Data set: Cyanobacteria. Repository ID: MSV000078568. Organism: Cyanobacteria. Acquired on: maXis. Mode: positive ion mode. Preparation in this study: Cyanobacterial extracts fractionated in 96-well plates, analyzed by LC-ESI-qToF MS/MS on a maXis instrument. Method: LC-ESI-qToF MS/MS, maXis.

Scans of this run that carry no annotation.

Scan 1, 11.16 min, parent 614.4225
158.964 65
214.133 36
215.127 55
285.149 47
339.108 38
342.908 46
372.181 40
390.196 50
464.294 41
502.310 100
503.310 47
520.585 39
612.425 67
612.629 39

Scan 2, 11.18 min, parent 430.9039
127.145 8
158.963 19
159.961 4
226.949 100
227.955 8
228.947 6
293.205 4
294.934 8
296.122 5
311.287 4
320.863 10
399.213 4
415.265 5
429.316 15

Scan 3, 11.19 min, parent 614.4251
158.963 25
200.953 26
226.946 38
243.965 25
276.069 26
315.068 26
317.115 26
362.923 28
390.183 42
428.237 27
502.314 100
505.029 28
507.420 28
611.410 24

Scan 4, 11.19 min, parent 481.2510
158.958 17
167.036 17
175.022 20
213.019 16
254.282 19
279.012 16
350.216 16
355.182 16
378.365 16
414.286 17
415.389 19
441.295 100
442.295 43
479.277 18

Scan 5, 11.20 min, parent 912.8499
158.962 5
226.952 15
227.956 5
265.963 6
362.927 5
381.297 3
441.304 4
455.306 5
493.668 4
494.563 100
495.567 36
496.570 13
579.904 3
635.888 4

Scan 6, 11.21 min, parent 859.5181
226.949 100
265.955 36
324.906 32
352.899 28
362.926 46
430.907 40
438.508 72
441.296 94
442.297 31
486.897 31
494.565 66
566.889 29
787.850 28
838.839 33

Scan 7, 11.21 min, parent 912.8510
151.075 4
202.958 4
226.950 17
371.254 4
430.911 11
430.954 4
465.342 4
494.564 100
495.566 43
496.571 9
497.574 5
711.329 4
749.488 4
910.617 6

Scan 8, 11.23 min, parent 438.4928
129.985 83
148.921 78
155.183 100
165.016 76
173.122 84
186.227 88
292.140 90
369.182 78
371.161 86
399.257 84
399.492 98
400.993 83
418.477 81
436.783 95

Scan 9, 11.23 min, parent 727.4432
158.963 99
199.127 54
226.950 90
231.082 46
252.880 73
320.862 99
345.014 49
354.219 61
424.818 48
446.914 50
524.824 49
592.815 100
685.425 59
725.543 48

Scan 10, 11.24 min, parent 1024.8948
125.095 4
174.936 4
265.958 8
392.905 4
447.889 4
494.566 100
495.571 26
496.571 12
515.896 6
542.087 4
554.757 4
555.793 4
607.383 4
753.815 4

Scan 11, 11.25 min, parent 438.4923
142.928 56
185.074 55
214.265 58
217.107 62
265.960 99
271.981 58
284.294 100
285.305 76
304.971 68
331.177 76
359.750 72
391.285 58
406.209 56
430.270 56

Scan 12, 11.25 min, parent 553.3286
158.963 8
200.066 8
226.955 7
268.295 8
295.168 8
420.800 8
441.211 18
497.278 100
498.276 44
499.300 10
500.194 7
550.627 16
551.351 64
551.631 12

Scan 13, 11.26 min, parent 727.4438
123.082 63
158.961 52
226.949 84
265.964 55
320.121 59
352.888 53
435.225 71
456.835 100
473.250 85
486.256 57
592.825 64
660.821 60
685.442 77
725.464 88

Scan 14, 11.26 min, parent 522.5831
149.023 45
184.887 47
201.866 35
249.139 41
320.863 54
388.854 35
390.271 35
455.312 100
518.353 42
518.407 43
519.363 46
520.365 57
520.545 44
520.582 47

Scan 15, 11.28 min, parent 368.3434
230.984 5
252.873 7
282.315 100
283.316 19
298.311 6
300.995 6
308.330 17
309.335 6
312.325 11
320.867 7
324.328 7
326.340 85
327.344 20
366.152 5

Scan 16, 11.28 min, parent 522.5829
184.893 81
197.041 73
222.056 66
270.274 71
270.312 100
283.321 70
309.705 67
330.856 79
400.213 67
407.981 71
455.316 86
456.851 89
520.322 70
520.374 87

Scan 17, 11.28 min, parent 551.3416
123.118 67
199.091 95
215.119 56
226.950 75
268.305 100
281.254 61
282.310 59
287.152 55
398.125 60
464.515 74
481.258 65
498.287 74
506.987 64
509.382 75

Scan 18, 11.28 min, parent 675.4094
129.988 100
158.969 52
197.971 48
226.952 53
265.959 76
401.937 95
428.329 50
469.924 50
494.588 65
507.314 59
606.428 74
671.392 74
672.606 58
673.454 87

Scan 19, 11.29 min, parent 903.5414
158.965 25
226.950 100
362.926 19
363.927 14
381.220 11
430.910 12
494.567 18
495.575 14
496.577 13
499.914 10
537.912 13
634.878 19
702.858 36
770.853 14

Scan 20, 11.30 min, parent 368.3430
184.896 7
185.048 6
187.056 9
239.113 8
256.907 7
271.112 6
282.316 100
284.319 12
298.301 8
308.336 16
312.321 7
326.341 75
327.345 23
366.184 6

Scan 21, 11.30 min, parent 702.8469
129.985 16
158.962 42
226.950 78
227.957 15
362.924 31
401.934 15
430.917 100
431.919 24
498.903 31
566.887 14
569.311 16
654.448 14
699.741 14
700.409 15

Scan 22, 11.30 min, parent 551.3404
122.097 53
135.008 60
207.099 50
226.274 49
254.298 46
255.989 56
265.960 56
282.277 50
287.153 53
388.854 56
481.261 100
497.274 75
509.373 52
549.344 63

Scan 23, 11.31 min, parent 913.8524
226.952 19
289.057 5
351.193 5
367.098 4
430.917 4
470.323 8
480.550 8
494.564 100
495.568 52
496.567 7
575.286 4
605.889 5
767.833 4
807.889 5

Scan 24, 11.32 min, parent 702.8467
158.962 61
226.951 78
265.964 10
294.930 11
338.808 10
362.927 27
430.915 100
431.916 21
498.905 35
499.908 10
566.887 25
699.756 10
700.397 12
700.941 10

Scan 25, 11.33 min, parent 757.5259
145.063 39
149.045 37
150.046 37
223.077 41
226.949 83
261.115 39
273.151 38
381.213 37
415.272 37
430.914 56
482.941 43
572.864 43
693.579 39
755.455 100

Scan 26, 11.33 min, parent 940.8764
226.951 29
266.107 5
340.073 5
362.924 6
393.972 5
430.910 10
450.430 5
494.564 100
495.568 30
496.571 9
498.899 5
505.564 5
568.908 6
605.911 5

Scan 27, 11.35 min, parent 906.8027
226.951 100
265.969 16
294.934 14
362.927 22
430.913 20
494.566 80
498.898 14
566.889 23
634.866 28
702.864 24
770.851 25
903.571 26
903.711 13
904.561 21

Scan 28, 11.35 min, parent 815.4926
147.118 42
213.148 41
217.117 45
226.951 100
239.962 49
246.115 48
337.107 56
341.160 43
430.905 55
477.225 45
514.890 42
542.951 59
671.878 50
813.546 62

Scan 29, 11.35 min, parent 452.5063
175.015 39
218.930 48
226.059 44
242.978 47
263.096 40
281.165 37
305.173 36
367.141 58
379.428 39
385.237 37
387.094 37
408.307 39
450.428 100
450.498 48

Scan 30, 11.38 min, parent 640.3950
135.003 64
172.100 68
265.964 87
276.165 62
283.261 88
311.295 73
326.926 64
390.275 82
401.959 64
468.945 61
507.287 66
569.312 100
570.334 90
637.392 100

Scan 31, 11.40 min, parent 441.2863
189.005 10
197.989 14
248.233 13
273.063 12
382.426 12
401.281 13
412.124 10
438.231 61
438.499 100
439.192 11
439.240 18
439.289 10
439.454 13
439.505 78

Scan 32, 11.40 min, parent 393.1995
102.089 52
158.962 100
170.000 56
171.005 54
177.114 70
226.953 50
228.868 52
235.212 49
326.124 54
327.228 55
336.268 55
351.003 69
362.189 67
391.228 58

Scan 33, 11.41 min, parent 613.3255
75.941 67
136.106 47
226.949 100
283.257 83
309.002 55
368.954 50
391.173 50
492.563 56
498.901 48
566.573 52
567.590 53
610.183 51
610.572 57
611.326 52

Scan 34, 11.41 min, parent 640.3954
199.091 46
200.958 64
265.966 65
271.155 47
311.297 47
321.191 47
392.197 49
427.947 48
436.868 52
436.968 52
437.121 57
541.857 55
569.317 100
637.442 76

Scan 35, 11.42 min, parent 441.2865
197.978 10
214.256 10
240.275 11
257.140 10
262.881 10
275.120 12
282.956 10
372.218 11
373.240 10
438.240 53
438.502 95
439.238 13
439.376 10
439.509 100

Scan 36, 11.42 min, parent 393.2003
158.960 100
226.953 61
227.949 24
231.086 25
231.849 21
243.941 39
313.200 29
324.133 23
365.135 25
390.221 24
390.264 24
391.202 41
391.241 21

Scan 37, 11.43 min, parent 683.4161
226.952 38
250.083 15
265.963 19
320.865 25
325.070 15
379.918 16
388.229 100
389.237 33
419.362 15
494.567 17
597.325 15
613.337 18
681.457 19
681.503 15

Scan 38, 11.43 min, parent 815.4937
108.079 19
226.951 100
310.947 25
318.285 22
325.055 21
430.903 24
438.867 19
494.563 32
532.293 20
608.872 22
616.882 20
699.467 21
702.887 24
705.485 20

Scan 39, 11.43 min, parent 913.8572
111.085 5
191.101 5
225.076 5
226.953 23
227.957 5
434.903 5
469.331 6
469.921 6
494.565 100
495.568 70
496.571 7
526.876 5
691.433 5
729.217 6

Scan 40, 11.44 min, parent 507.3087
133.089 18
243.115 26
301.227 17
397.230 21
437.233 80
438.236 20
441.295 28
442.293 23
459.212 18
469.327 35
505.206 18
505.321 23
505.390 22
505.548 100

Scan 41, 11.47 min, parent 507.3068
165.011 26
226.956 29
256.262 33
265.965 28
433.248 24
437.234 51
438.243 20
441.302 35
459.223 20
469.327 63
504.509 20
505.234 20
505.346 23
505.544 100

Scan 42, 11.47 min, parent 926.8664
149.026 10
226.950 37
242.922 9
265.958 20
362.927 10
388.877 10
404.908 13
447.909 11
454.001 10
481.141 11
494.563 100
495.568 46
603.257 13
860.538 18

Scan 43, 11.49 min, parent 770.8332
108.081 14
158.962 17
226.950 100
228.951 15
265.961 17
294.940 10
362.928 40
430.915 49
464.126 10
469.927 12
498.898 23
566.883 29
634.878 22
702.866 10

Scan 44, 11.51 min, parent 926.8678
226.953 56
238.117 9
265.961 9
298.146 11
362.918 20
366.909 9
494.564 100
495.564 51
521.262 10
553.455 10
574.402 11
725.458 9
730.203 8
924.714 9

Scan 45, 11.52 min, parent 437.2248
184.887 100
226.954 62
241.099 39
266.977 44
267.049 38
301.990 45
307.192 43
313.083 41
351.145 40
371.163 39
411.231 47
424.073 38
434.285 43
435.294 37

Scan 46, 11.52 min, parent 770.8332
158.964 29
158.994 9
226.951 100
227.959 12
362.927 26
430.914 32
456.860 9
494.566 14
498.900 24
566.890 19
634.875 22
702.861 17
768.527 15
770.841 11

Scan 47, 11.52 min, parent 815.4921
122.096 60
135.010 72
150.125 81
185.891 60
200.955 71
226.948 100
323.113 84
455.313 67
472.922 88
494.555 75
651.863 66
687.560 67
812.554 75
813.759 69

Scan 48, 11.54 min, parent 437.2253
160.130 40
166.012 48
184.894 45
185.891 42
214.257 51
237.160 46
252.869 40
260.286 42
300.964 100
304.979 43
348.357 46
434.279 57
435.294 65
435.378 47

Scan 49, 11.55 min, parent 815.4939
226.950 100
243.944 34
266.977 34
277.155 35
293.111 31
294.941 31
303.170 34
323.108 36
338.999 35
494.567 41
502.874 31
648.391 31
792.550 34
813.506 31

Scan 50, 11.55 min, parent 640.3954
122.094 93
130.158 73
158.961 78
165.014 88
197.975 84
226.952 100
283.256 72
401.951 72
439.246 87
507.113 81
536.810 79
569.310 85
600.602 75
638.382 97

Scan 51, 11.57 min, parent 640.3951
122.098 82
152.056 70
226.950 98
272.192 56
283.261 81
284.276 58
306.140 54
362.932 55
465.724 56
507.279 60
568.609 57
569.302 58
603.355 53
638.216 100

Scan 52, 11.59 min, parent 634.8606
158.963 58
226.952 100
294.939 24
362.926 56
363.926 13
430.912 46
498.901 19
521.317 14
523.325 17
569.315 14
579.383 20
631.116 16
632.118 25
633.119 20

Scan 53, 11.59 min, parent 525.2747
184.978 12
188.103 11
255.289 11
285.186 12
312.329 24
321.865 12
330.241 13
340.357 11
455.303 11
483.353 18
486.968 12
508.512 11
522.596 100
523.601 45

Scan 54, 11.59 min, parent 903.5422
158.963 27
226.951 100
294.938 25
362.926 24
430.908 16
494.567 12
495.569 20
537.252 15
538.255 20
566.885 13
625.266 32
626.271 15
634.878 28
770.845 18

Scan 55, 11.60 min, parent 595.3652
129.054 35
158.961 60
167.083 50
226.951 80
254.276 41
294.943 51
324.373 39
336.267 36
429.236 41
456.838 60
468.519 38
525.289 100
526.296 83
593.396 61

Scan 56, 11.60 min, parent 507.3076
157.075 47
203.984 40
232.131 40
276.103 37
365.145 47
421.226 36
437.236 39
441.300 87
442.298 55
469.331 59
470.338 37
504.509 89
504.848 46
505.544 100

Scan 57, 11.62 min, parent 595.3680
140.150 34
158.960 32
184.883 42
226.954 62
362.925 51
430.913 36
458.952 32
503.758 30
509.275 34
524.836 30
525.286 100
526.286 43
538.601 50
551.597 34

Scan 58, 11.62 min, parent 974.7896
158.966 16
226.953 100
227.954 16
265.959 19
315.101 19
362.929 33
363.933 14
430.912 18
494.556 17
634.876 18
702.859 35
838.811 17
838.855 26
839.860 23

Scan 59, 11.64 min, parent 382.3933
130.128 87
158.152 57
158.962 100
171.068 54
205.137 66
227.951 69
246.050 54
248.011 60
275.072 59
314.984 83
343.137 83
349.361 56
379.269 66
380.173 61

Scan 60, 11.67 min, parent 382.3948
125.111 59
158.156 100
210.056 63
217.108 53
226.949 44
313.122 51
315.099 60
315.175 55
326.329 59
328.291 99
340.128 55

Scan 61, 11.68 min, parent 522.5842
184.890 64
208.913 71
226.949 66
242.145 66
252.879 73
256.260 75
340.355 69
455.322 96
486.262 69
498.519 67
503.306 67
507.449 87
520.539 96
520.587 100

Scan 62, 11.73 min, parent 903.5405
226.950 76
362.928 21
503.247 38
521.253 22
537.249 32
538.257 100
539.258 39
565.244 83
566.246 40
581.275 16
607.254 45
625.264 87
626.264 47
885.550 22

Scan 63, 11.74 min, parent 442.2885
129.985 60
171.013 66
186.045 63
275.109 94
307.898 69
315.159 66
332.182 60
353.225 71
369.137 60
373.236 60
439.240 82
439.500 74
440.197 82
440.512 100

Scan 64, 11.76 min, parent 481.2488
158.969 43
232.128 43
254.143 42
279.133 46
296.339 41
324.326 37
329.020 41
440.281 39
441.295 81
442.300 100
478.268 46
478.546 44
479.000 37
479.250 46

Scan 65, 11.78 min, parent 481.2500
149.021 28
226.953 31
279.153 31
289.206 29
341.002 39
342.846 32
412.726 40
438.466 30
441.296 100
443.300 29
478.281 34
478.396 29
479.266 34
479.533 29

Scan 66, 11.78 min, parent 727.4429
122.099 65
163.077 57
164.014 67
226.952 81
236.077 64
256.961 58
390.252 56
412.100 67
439.259 66
645.324 58
662.489 100
685.443 63
686.430 91
725.528 78

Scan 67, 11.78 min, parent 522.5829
133.089 35
175.031 36
182.913 42
184.888 36
240.271 36
292.100 37
296.298 42
434.899 37
441.292 48
455.308 61
519.840 38
520.323 53
520.547 50
520.575 100

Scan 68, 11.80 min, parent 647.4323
194.101 42
226.951 61
229.069 55
358.179 34
372.235 43
378.891 39
390.244 87
392.238 50
423.193 55
535.321 69
536.325 48
644.430 100
645.388 62
645.442 56

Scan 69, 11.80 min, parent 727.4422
226.947 100
285.125 69
294.135 79
311.926 71
315.182 52
363.926 85
400.205 60
420.870 60
524.810 54
658.892 57
681.480 71
685.434 99
686.435 62
724.576 57

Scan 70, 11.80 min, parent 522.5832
232.990 31
239.147 29
275.194 29
284.293 50
301.130 38
336.918 32
385.132 31
389.172 31
416.133 34
441.706 30
458.827 32
486.280 30
519.849 31
520.580 100

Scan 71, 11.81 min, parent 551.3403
139.017 25
226.960 29
254.283 24
287.149 23
298.340 24
308.345 25
410.360 24
436.498 27
465.245 23
481.259 100
534.628 28
548.579 37
548.860 28
549.390 33

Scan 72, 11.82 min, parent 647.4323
158.962 29
226.949 37
265.959 28
321.232 29
362.926 31
423.196 25
535.324 100
536.324 24
591.385 24
644.366 44
644.435 35
644.584 26
645.374 28
645.439 34

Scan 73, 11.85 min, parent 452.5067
180.959 82
199.091 72
215.087 77
239.147 87
349.190 70
363.183 74
366.124 69
371.163 70
379.451 82
384.195 100
410.667 66
419.758 74
450.228 69
450.287 67

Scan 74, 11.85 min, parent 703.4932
97.103 13
158.963 59
226.952 100
362.925 76
367.145 21
430.910 74
469.930 17
479.259 39
480.259 14
498.904 40
566.883 29
591.383 62
592.388 21
701.393 23

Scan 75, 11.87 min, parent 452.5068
144.145 53
165.124 48
204.920 53
205.878 68
207.220 45
226.955 46
242.281 46
294.933 54
382.290 83
385.179 48
415.245 49
419.346 59
450.389 46
450.432 100

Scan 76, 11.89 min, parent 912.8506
226.950 34
265.957 17
277.222 12
304.979 20
451.210 12
494.565 100
495.568 56
498.917 13
573.389 10
605.900 10
719.892 12
777.105 10
910.563 10
910.736 14

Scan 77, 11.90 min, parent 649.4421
158.961 4
226.952 11
263.162 24
264.162 6
277.180 4
319.225 4
362.927 5
379.916 7
390.245 6
430.911 6
447.905 9
535.323 6
647.449 100
647.525 7

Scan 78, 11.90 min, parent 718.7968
94.064 26
226.950 100
362.936 37
390.246 33
391.247 32
430.918 37
446.901 31
447.904 43
583.875 30
647.444 29
702.847 30
715.405 31
715.624 31
716.789 37

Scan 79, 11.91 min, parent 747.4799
205.084 42
223.097 56
226.951 85
251.090 100
269.102 65
472.903 39
575.359 61
687.482 41
688.487 56
704.390 51
744.529 43
744.825 43
745.551 39
745.834 48

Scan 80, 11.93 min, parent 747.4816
158.963 99
189.087 52
226.948 50
251.090 97
269.103 47
362.932 61
523.254 80
575.351 100
687.483 100
744.531 58
744.813 94
745.422 63
745.556 52
745.831 53

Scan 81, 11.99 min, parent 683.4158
158.963 83
221.077 58
226.948 78
227.956 54
249.935 48
265.980 66
291.192 48
327.819 51
430.079 100
458.984 61
613.331 77
614.349 96
681.376 49
681.434 63

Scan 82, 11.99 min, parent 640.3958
128.053 45
158.969 66
159.966 48
282.330 65
294.939 48
311.297 87
373.143 45
401.932 45
522.694 46
569.313 100
570.311 56
621.104 51
638.390 84
638.564 50

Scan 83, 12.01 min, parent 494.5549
226.952 100
242.286 30
270.314 15
362.929 19
492.518 13

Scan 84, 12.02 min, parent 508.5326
200.097 27
239.972 28
256.263 100
265.263 27
284.293 62
304.978 58
382.071 31
441.291 58
449.796 27
469.325 31
492.547 27
505.939 38
506.279 34
506.559 53

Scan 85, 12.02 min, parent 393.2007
145.059 31
158.962 23
191.004 27
226.945 100
227.954 29
259.070 25
377.230 22
391.349 25

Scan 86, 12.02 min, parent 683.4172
132.987 46
158.967 53
176.934 35
209.033 41
226.950 100
296.013 37
352.193 40
378.826 35
388.234 41
420.238 46
430.915 49
515.888 41
553.362 44
613.333 57

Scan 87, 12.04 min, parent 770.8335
158.959 26
165.009 15
226.951 100
227.951 17
294.940 17
362.926 49
430.913 53
494.558 14
498.898 61
499.903 21
566.886 17
634.877 44
702.850 15
703.856 17

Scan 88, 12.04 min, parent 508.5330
254.149 42
256.260 100
284.297 100
284.323 36
304.969 36
331.145 36
371.151 53
372.183 39
441.296 51
451.799 52
464.770 47
475.808 43
492.554 42
506.552 59

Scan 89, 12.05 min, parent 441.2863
132.981 36
183.136 40
242.166 33
244.737 43
275.122 36
315.153 36
317.202 41
393.383 43
438.240 57
438.411 38
438.509 76
439.236 100
439.429 32
439.507 80

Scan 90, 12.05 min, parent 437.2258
184.891 100
226.950 46
234.989 42
296.366 45
301.292 74
311.174 44
313.869 49
320.871 38
375.268 38
393.320 42
396.420 40
434.290 74
435.183 39
435.396 59

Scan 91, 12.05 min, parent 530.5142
77.074 22
141.049 20
142.936 19
144.083 24
158.963 37
221.137 24
226.953 100
327.228 20
335.202 21
342.160 22
347.088 21
527.284 29
527.342 22
528.544 28
